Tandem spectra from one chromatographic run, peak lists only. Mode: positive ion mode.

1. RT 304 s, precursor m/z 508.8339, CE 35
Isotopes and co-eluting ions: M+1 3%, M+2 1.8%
m/z	intensidade %
295.8411	4
418.9186	3
434.7950	3
449.9139	7
462.5383	6
464.3102	5
465.6829	4
467.8392	100
472.4042	8
473.2953	4
485.4606	4
486.2282	4
488.3434	5
490.2348	22
491.1371	13
494.6970	10
496.8275	6
499.0503	10

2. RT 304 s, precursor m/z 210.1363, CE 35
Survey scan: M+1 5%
m/z	intensidade %
102.9010	2
124.9378	1
137.0227	1
152.8454	1
164.8958	1
167.9835	2
168.9327	5
189.1536	5
192.1623	9
193.1476	100

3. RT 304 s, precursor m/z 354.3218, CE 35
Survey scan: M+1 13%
m/z	intensidade %
129.0967	1
282.7346	1
294.1699	2
295.2420	9
308.0243	3
310.1003	1
313.1446	100
313.8608	3
318.1598	2
330.9922	20
331.8237	2
333.3297	5
336.1803	9
337.3543	2
341.2123	2
345.1934	2

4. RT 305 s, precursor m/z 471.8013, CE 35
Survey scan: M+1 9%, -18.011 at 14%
m/z	intensidade %
217.9111	20
246.1100	10
315.3082	15
342.6611	11
352.2781	8
359.3687	9
381.6923	10
427.4956	10
429.5097	28
430.2593	100
446.9454	16
449.1768	24
450.9197	34
452.9592	45
453.6658	10
457.5168	33
459.9683	10
462.2265	26

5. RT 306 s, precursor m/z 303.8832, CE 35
m/z	intensidade %
218.8354	6
229.1029	1
257.2261	2
262.8555	91
280.7223	18
283.2851	100
285.1739	5
286.1678	3
288.1450	2
289.2784	1
291.9476	36

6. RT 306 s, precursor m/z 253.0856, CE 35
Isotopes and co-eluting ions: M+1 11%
m/z	intensidade %
111.1134	4
128.8882	12
147.0065	4
151.0850	100
152.0840	7
175.1314	5
176.9856	5
179.0752	3
195.1507	15
196.9410	13
207.1176	11
209.2639	4
211.9806	34
217.2220	7
225.1988	11
235.0673	57
238.1079	20
253.0892	66

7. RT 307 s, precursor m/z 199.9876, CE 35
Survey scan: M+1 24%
m/z	intensidade %
111.0843	1
158.8994	100
172.0681	1
176.8773	1
181.1719	1
182.0768	3

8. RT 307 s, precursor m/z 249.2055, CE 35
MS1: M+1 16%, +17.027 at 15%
m/z	intensidade %
100.9082	4
114.8766	32
116.9442	12
137.0473	1
144.0972	2
159.0191	2
170.8781	1
172.9491	100
175.0100	7
188.2315	1
190.9712	2
193.0631	3
203.0873	18
207.9589	2
221.1207	6
231.0371	15
233.9972	2
237.2941	1

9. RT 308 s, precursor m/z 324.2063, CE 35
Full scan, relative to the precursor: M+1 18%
m/z	intensidade %
211.9929	3
268.1660	100

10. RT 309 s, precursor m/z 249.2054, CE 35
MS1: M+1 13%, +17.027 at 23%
m/z	intensidade %
114.9229	28
116.9111	9
134.9278	1
136.9946	1
144.0401	3
173.0029	100
174.8873	10
176.8259	1
191.1741	3
193.0211	4
202.9831	17
204.8413	2
207.2430	4
208.0739	1
220.9908	11
231.1388	18
234.0103	1

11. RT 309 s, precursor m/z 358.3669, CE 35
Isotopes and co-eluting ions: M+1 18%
m/z	intensidade %
101.9688	2
106.0846	4
298.3140	5
313.7983	1
322.2837	1
340.4167	100
341.3702	2

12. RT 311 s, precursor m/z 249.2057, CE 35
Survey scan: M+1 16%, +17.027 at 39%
m/z	intensidade %
100.9177	5
114.8631	34
116.9531	12
150.9277	1
160.9805	1
162.9756	1
172.9557	100
174.8559	11
191.0337	3
193.0660	3
203.0636	19
207.2226	4
220.9204	6
230.9777	19

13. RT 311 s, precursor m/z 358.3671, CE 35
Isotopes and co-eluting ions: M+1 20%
m/z	intensidade %
106.0464	4
296.1930	3
298.2659	4
340.3710	100
341.3960	4

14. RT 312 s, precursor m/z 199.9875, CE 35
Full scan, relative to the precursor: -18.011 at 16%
m/z	intensidade %
83.9870	1
97.1042	1
111.1222	1
158.9404	100
172.1286	2
176.8958	1
181.2317	2
182.0390	3

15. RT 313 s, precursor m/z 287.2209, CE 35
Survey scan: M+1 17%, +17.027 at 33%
m/z	intensidade %
148.9486	15
160.9889	8
174.9545	11
185.2249	10
203.1164	30
213.1616	7
214.8161	7
225.2133	18
227.1479	15
241.2143	24
242.1156	7
244.2722	8
245.1918	16
245.9696	33
259.2249	20
268.2776	92
269.2856	100
270.2475	20

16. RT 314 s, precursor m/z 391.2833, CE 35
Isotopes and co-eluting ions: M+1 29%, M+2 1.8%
m/z	intensidade %
149.0123	100
150.0444	37
166.8488	37
167.9238	8
176.1108	3
177.9600	2
226.2326	3
278.9043	15
279.9579	13
288.9432	2
306.7911	4
329.3356	5
335.1308	2
346.9664	3
351.1984	8
372.1400	3
374.1961	7
375.0036	6

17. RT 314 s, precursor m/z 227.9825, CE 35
m/z	intensidade %
169.0156	2
186.8811	100
191.2033	1
193.1495	3
199.1697	1
200.0844	2
209.0709	3
210.0551	8
211.1981	3

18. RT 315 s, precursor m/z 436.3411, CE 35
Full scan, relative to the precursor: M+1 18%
m/z	intensidade %
149.0176	5
259.9442	3
268.2728	2
278.9786	2
280.0631	2
349.8470	2
383.1474	1
390.3658	26
391.0347	100
404.0535	2
418.2973	15

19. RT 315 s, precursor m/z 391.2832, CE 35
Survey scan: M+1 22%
m/z	intensidade %
121.8815	2
149.0047	100
149.9941	46
166.9777	17
168.0173	10
259.9384	8
260.8744	10
268.9698	1
279.1638	18
280.0710	30
319.2177	1
333.1411	4
347.1719	3
351.2937	6
356.4233	10
373.9000	10
374.7982	8
378.3167	2

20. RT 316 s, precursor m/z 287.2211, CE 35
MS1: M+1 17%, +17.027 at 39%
m/z	intensidade %
124.1149	11
125.0042	11
149.1349	11
174.9938	23
185.0295	10
187.1769	8
199.0887	20
202.2529	11
203.0961	39
224.9978	29
229.2368	12
233.1301	8
240.9775	20
241.9412	9
245.1618	9
245.9460	35
259.2191	11
269.2911	100

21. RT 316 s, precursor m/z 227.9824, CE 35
m/z	intensidade %
168.9258	1
175.0976	3
184.9649	1
186.9742	100
191.0809	1
192.9677	3
200.0632	1
209.1571	3
210.0104	5
211.1811	3

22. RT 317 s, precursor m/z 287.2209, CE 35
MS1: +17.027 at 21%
m/z	intensidade %
174.8810	23
180.9226	6
199.0474	20
203.0174	40
222.9271	10
224.9731	34
227.1653	14
229.1353	9
241.0114	23
243.2226	7
244.0654	6
244.8919	6
251.2949	6
259.0629	24
259.8899	7
268.3245	52
269.2248	100
270.2597	10

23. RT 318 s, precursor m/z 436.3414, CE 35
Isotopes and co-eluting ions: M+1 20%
m/z	intensidade %
149.0700	3
278.9302	1
391.0514	100
392.3489	1
394.7007	1
416.0872	1
418.9874	4

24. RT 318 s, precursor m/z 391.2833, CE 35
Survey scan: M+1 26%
m/z	intensidade %
149.0430	100
150.0694	48
167.0254	18
167.9340	9
259.7965	5
261.2189	9
261.9741	3
278.9772	25
279.8900	26
293.3164	2
298.2151	1
302.9320	2
311.0126	2
315.9837	3
323.0664	2
334.2241	6
350.9040	3
374.1881	8

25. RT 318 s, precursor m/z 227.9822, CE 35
m/z	intensidade %
169.1589	1
170.1044	3
175.0777	2
186.8410	100
191.1725	2
193.1499	3
209.2418	3
210.1159	7
211.1500	2

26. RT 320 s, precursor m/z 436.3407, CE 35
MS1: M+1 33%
m/z	intensidade %
149.0288	2
279.1154	2
390.3901	9
391.0444	100
394.8290	3
407.3115	3
418.2888	2
418.9563	2

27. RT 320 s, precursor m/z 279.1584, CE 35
m/z	intensidade %
135.0094	5
146.9517	3
148.9467	27
150.8782	4
153.1695	4
166.8765	8
182.9330	3
193.0003	3
202.9898	5
204.8243	100
221.0717	3
223.1414	3
233.0573	7
236.0757	4
237.0417	7
237.8723	7
251.0128	9
261.1808	28

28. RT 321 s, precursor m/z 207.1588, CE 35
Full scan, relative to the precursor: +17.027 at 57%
m/z	intensidade %
89.0419	24
100.9498	1
106.9865	1
118.9597	1
123.0161	2
133.0699	50
135.1467	2
137.1259	2
145.0574	37
146.8592	3
150.9479	100
160.9632	6
165.0564	2
165.9898	2
175.0074	2
176.1967	3
179.0146	2
189.0527	25

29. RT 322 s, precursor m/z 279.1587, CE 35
m/z	intensidade %
125.0889	2
147.0753	2
149.0433	34
166.9337	8
197.1455	4
203.1793	3
204.2569	12
204.9002	100
221.1152	3
223.0988	3
233.2484	6
234.0382	3
234.9932	3
236.1574	4
238.2493	4
251.0155	5
258.9698	2
261.1488	30

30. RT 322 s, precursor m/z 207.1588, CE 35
m/z	intensidade %
88.8827	20
101.0210	2
107.0519	2
111.0053	1
119.0425	2
121.0195	2
123.1125	2
132.9487	57
145.0906	37
146.9230	3
151.0047	100
160.9139	5
163.0087	2
175.9514	2
176.9857	1
178.9916	3
189.0975	22
191.1627	1

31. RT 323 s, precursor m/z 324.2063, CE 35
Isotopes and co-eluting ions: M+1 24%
m/z	intensidade %
212.1274	2
213.0608	3
268.1518	41
269.1476	100
279.1354	1
279.9495	2
283.0107	2
297.1943	1
307.1122	4
309.9913	2

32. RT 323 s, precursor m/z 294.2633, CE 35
m/z	intensidade %
114.8826	1
129.0645	1
173.0512	3
249.0390	100
253.0224	6
253.9971	1
257.9125	2
266.1881	2
267.0245	1
276.1475	5
277.1370	1

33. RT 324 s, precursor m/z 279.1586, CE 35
m/z	intensidade %
125.0359	3
149.0608	29
166.9509	14
177.1723	4
195.1989	2
201.0365	2
204.7650	100
207.0866	3
214.9678	2
219.2268	4
221.1171	4
233.0946	7
235.0622	3
237.3011	4
237.9246	3
243.2115	4
251.1169	4
261.0579	29

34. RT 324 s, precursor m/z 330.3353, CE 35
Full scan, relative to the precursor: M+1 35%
m/z	intensidade %
102.0121	3
106.0284	5
267.1232	2
284.1401	2
285.1271	1
288.9640	2
302.1009	1
312.3325	100

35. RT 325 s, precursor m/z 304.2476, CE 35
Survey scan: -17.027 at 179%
m/z	intensidade %
142.1103	2
203.1566	2
219.0341	4
235.1782	2
241.2140	2
243.7484	2
246.0544	2
258.0694	4
259.0305	13
262.8086	100
263.8857	5
267.9853	2
269.2180	2
272.0272	4
280.7312	18
286.0390	31
286.9595	39
291.9207	3

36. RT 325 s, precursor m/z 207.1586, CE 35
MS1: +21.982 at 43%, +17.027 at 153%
m/z	intensidade %
88.9686	27
100.9261	3
107.1463	2
119.0391	3
123.0579	1
133.0095	55
145.0309	32
147.0406	4
148.9956	2
151.0233	100
160.9195	8
163.0498	2
165.0046	2
165.8795	2
175.9668	2
176.9586	3
179.0622	5
188.9774	29

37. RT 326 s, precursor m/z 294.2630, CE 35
m/z	intensidade %
173.1805	4
247.1805	1
249.1765	100
251.0814	2
253.0624	6
253.8134	1
270.8381	1
276.1898	10
277.3256	4

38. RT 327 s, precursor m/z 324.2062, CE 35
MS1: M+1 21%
m/z	intensidade %
212.1205	1
213.0603	3
268.0917	60
269.1488	100
279.1051	1
283.0070	2
283.8777	1
297.0077	2
307.0039	6

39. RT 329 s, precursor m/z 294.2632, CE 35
m/z	intensidade %
173.1180	1
249.0874	100
251.1954	1
252.9191	7
266.1102	3
270.9650	1
276.1552	11
277.0392	2

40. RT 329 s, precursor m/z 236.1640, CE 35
m/z	intensidade %
150.9643	9
165.9897	100
179.0906	1
180.1068	2
194.8714	2
218.0881	1
221.1170	4

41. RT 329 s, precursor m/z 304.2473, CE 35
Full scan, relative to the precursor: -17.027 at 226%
m/z	intensidade %
110.9777	3
165.9613	4
169.1042	2
206.0700	3
215.0447	3
218.8943	6
220.1207	3
232.2195	4
246.2182	8
258.1271	11
260.1468	3
262.8424	100
263.8791	11
274.2357	5
276.1558	4
280.7742	19
286.1931	58
287.0058	20

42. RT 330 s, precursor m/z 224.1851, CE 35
m/z	intensidade %
164.1137	2
177.9807	3
179.1024	1
179.8839	2
182.8614	100
196.1213	1
200.8923	4
202.9307	1
206.0318	9
207.0497	79
208.0493	8

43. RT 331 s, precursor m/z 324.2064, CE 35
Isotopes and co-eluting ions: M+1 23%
m/z	intensidade %
212.1224	3
268.1709	100
278.9832	2

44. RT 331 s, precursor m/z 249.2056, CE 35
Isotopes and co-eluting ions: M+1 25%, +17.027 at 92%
m/z	intensidade %
100.8838	5
114.9368	26
116.9061	11
134.9686	2
172.9694	100
174.9124	7
191.0081	1
193.2412	2
203.0450	5
207.0179	1
220.9791	2
231.0407	14

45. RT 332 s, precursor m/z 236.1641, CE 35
m/z	intensidade %
150.9877	8
166.0940	100
180.0773	1
217.9875	1
221.1981	3

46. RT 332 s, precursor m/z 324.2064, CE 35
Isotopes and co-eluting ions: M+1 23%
m/z	intensidade %
212.1331	3
213.1059	3
268.1498	44
269.1223	100
279.2155	2
280.0211	1
283.1223	3
283.9888	2
307.2366	4
309.9323	1

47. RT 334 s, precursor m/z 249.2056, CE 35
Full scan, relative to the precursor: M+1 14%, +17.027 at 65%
m/z	intensidade %
100.9701	4
114.9994	27
116.9377	11
132.9506	2
136.9719	1
158.8188	2
172.9767	100
174.9945	7
191.1218	1
193.1861	2
202.9769	4
206.9891	2
207.8268	1
220.9728	2
230.9714	15

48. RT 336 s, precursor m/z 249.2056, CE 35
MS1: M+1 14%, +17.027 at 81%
m/z	intensidade %
100.9520	6
115.0126	28
116.9709	13
133.0646	2
158.8602	1
172.9953	100
175.0081	7
191.0416	3
193.1236	5
203.0797	5
207.8640	1
220.9521	2
231.0494	17

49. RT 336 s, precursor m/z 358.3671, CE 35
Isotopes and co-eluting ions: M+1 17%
m/z	intensidade %
102.0510	16
106.0329	41
145.8516	5
246.1413	5
286.3547	40
295.1426	6
297.1167	4
298.0897	27
298.9781	5
302.9980	6
312.3709	97
313.1219	12
314.3749	100
322.6568	6
323.3420	3
326.1439	5
338.2689	4
349.0720	3

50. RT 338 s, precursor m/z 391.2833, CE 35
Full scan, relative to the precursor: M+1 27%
m/z	intensidade %
148.9676	100
149.9257	51
166.9407	23
167.8698	7
260.3017	4
261.0089	5
261.7707	9
279.1053	19
280.0556	37
315.9680	3
318.2868	2
347.2164	3
363.9966	2
365.2371	3
374.0222	6
374.8715	5
375.8395	6
384.0395	5

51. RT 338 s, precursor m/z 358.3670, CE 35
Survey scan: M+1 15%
m/z	intensidade %
101.8704	2
106.0565	3
312.3177	5
314.3889	6
340.4186	100

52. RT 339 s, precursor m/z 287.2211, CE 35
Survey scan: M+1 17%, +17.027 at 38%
m/z	intensidade %
98.9991	8
110.9118	7
125.0640	8
157.0818	5
161.0681	5
162.9473	11
173.2144	5
174.9720	13
191.2304	5
199.0440	7
203.0047	49
217.1291	9
225.2058	8
227.0772	13
231.1791	5
245.0472	19
268.2838	77
269.2368	100

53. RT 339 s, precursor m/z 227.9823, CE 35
m/z	intensidade %
95.0752	1
169.0946	2
175.2112	2
180.9145	2
182.0230	2
186.9453	100
191.0847	2
193.2484	3
199.9509	2
209.2464	5
210.1218	7
211.0878	4

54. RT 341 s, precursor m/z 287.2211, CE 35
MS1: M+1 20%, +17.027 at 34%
m/z	intensidade %
124.9126	17
149.0113	10
174.9159	31
199.0952	19
200.8111	17
203.0918	96
209.0782	12
215.1802	11
222.9910	15
224.9854	49
226.9358	10
241.0688	24
243.1684	9
245.9160	42
255.2205	24
259.1603	29
269.2237	100
270.0654	10

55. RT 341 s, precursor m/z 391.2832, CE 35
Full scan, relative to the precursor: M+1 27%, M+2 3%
m/z	intensidade %
149.0747	100
150.0669	38
166.9334	24
168.0399	6
260.0708	2
260.9221	11
261.8051	4
278.7128	3
280.1349	18
296.0309	2
333.0681	4
345.7245	1
346.8911	10
351.0268	3
354.4342	2
365.0196	1
374.1046	2
375.1798	6

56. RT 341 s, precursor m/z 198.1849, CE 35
m/z	intensidade %
67.0131	20
68.9234	37
78.9376	21
81.0140	46
82.9791	89
85.9839	19
92.9127	53
94.9996	52
96.8640	100
99.9744	27
106.9429	50
111.0139	32
113.9979	46
121.0821	45
125.1095	23
128.0988	28
157.0178	27
180.1284	38

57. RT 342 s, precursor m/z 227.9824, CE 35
m/z	intensidade %
165.0982	1
169.0287	1
175.2124	3
181.9025	1
186.8936	100
191.2273	3
192.2474	1
193.2333	4
200.0940	2
210.1460	7
211.1968	2

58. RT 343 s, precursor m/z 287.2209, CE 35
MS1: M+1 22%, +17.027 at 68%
m/z	intensidade %
108.9285	18
125.0538	27
149.0236	19
174.8316	47
187.0182	17
189.0744	19
199.0059	20
200.9279	31
203.0667	65
213.1451	23
223.0599	29
224.9079	76
227.1826	15
231.1320	16
241.0004	18
245.9889	69
267.2594	28
269.2567	100

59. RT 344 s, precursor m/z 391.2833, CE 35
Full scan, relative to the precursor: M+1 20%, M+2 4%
m/z	intensidade %
148.9607	100
149.9620	66
166.9999	28
167.8548	18
259.9731	8
260.9857	6
278.8326	5
279.9720	20
288.1790	4
293.8697	2
315.9777	2
333.0445	4
335.1076	3
347.1629	7
350.7716	10
365.1767	4
374.2023	3
374.9597	3

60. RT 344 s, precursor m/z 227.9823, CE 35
m/z	intensidade %
108.8901	1
170.0166	1
171.1244	1
175.0796	3
181.0325	1
181.9315	2
186.8619	100
191.2063	5
193.1450	2
199.0508	2
200.0601	4
209.1953	7
210.0981	9
211.0675	2

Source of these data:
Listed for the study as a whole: Petroselinum crispum, blank sample
Instrument: LTQ-FT (Thermo Fisher Scientific)
Sample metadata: treatment: greenhouse grown, 15N labeled; cultivar: Paramount; organism: Petroselinum crispum; tissue: shoot
Study: LC-MS analysis of parsley
